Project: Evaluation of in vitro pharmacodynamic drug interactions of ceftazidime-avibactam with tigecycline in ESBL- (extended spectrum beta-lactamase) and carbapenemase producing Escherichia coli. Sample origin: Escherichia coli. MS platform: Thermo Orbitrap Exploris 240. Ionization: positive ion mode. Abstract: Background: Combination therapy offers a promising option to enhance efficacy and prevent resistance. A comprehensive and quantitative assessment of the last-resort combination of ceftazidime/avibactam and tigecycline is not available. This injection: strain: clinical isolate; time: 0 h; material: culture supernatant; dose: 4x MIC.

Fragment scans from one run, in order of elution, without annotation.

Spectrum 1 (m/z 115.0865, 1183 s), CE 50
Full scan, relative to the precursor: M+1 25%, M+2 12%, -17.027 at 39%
#m/e	RelativeIntensity
50.3745	4
70.0650	100
72.4039	4
92.6779	4
108.8621	4
115.0868	10

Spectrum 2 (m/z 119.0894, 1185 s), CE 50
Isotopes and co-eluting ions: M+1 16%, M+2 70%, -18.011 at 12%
#m/e	RelativeIntensity
56.1179	48
72.0811	50
73.0840	100

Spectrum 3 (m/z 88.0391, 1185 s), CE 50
#m/e	RelativeIntensity
42.0338	100
46.0651	70
70.0287	33
70.0652	30
88.0392	32

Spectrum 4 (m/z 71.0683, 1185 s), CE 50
#m/e	RelativeIntensity
54.9628	7
55.1889	6
58.9985	7
65.1396	8
71.0683	100

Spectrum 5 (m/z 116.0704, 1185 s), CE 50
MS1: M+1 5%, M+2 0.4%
#m/e	RelativeIntensity
70.0650	100
116.0704	23

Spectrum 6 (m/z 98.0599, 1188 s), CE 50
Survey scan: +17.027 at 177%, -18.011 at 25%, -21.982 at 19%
#m/e	RelativeIntensity
70.0652	100
98.0602	65

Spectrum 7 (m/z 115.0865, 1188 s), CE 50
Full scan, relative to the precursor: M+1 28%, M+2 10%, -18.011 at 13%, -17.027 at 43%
#m/e	RelativeIntensity
47.2754	4
65.7212	4
70.0651	100
84.1666	4
115.0865	5

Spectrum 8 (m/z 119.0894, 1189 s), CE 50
#m/e	RelativeIntensity
51.5200	50
73.0840	100
83.9965	47

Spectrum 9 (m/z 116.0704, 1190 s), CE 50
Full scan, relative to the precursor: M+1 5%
#m/e	RelativeIntensity
70.0650	100
116.0705	23

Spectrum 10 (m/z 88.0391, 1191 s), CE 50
#m/e	RelativeIntensity
42.0338	100
43.0179	38
46.0651	59
47.0618	25
88.0396	46

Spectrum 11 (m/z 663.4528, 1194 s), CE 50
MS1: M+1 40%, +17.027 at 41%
#m/e	RelativeIntensity
98.9440	18
163.1109	15
327.0770	58
439.2038	57
495.2631	100
551.3286	19

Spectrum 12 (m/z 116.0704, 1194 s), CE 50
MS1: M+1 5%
#m/e	RelativeIntensity
70.0650	100
116.0705	22

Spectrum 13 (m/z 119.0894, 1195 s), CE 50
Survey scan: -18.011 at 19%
#m/e	RelativeIntensity
46.4947	32
50.6816	36
57.2709	44
73.0839	100

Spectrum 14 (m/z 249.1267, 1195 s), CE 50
#m/e	RelativeIntensity
70.9659	60
72.0809	100
101.8988	65
179.2052	55

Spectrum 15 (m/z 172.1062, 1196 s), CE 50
#m/e	RelativeIntensity
64.2601	38
77.3172	42
81.4065	41
90.1126	34
103.6092	38
126.1012	100

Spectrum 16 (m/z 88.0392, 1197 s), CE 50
#m/e	RelativeIntensity
42.0338	100
43.0541	52
46.0651	38
70.0652	44
88.0392	40

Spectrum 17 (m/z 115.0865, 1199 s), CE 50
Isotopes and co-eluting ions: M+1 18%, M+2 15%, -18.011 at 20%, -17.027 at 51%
#m/e	RelativeIntensity
43.9244	4
70.0650	100
97.0762	5
115.0866	7
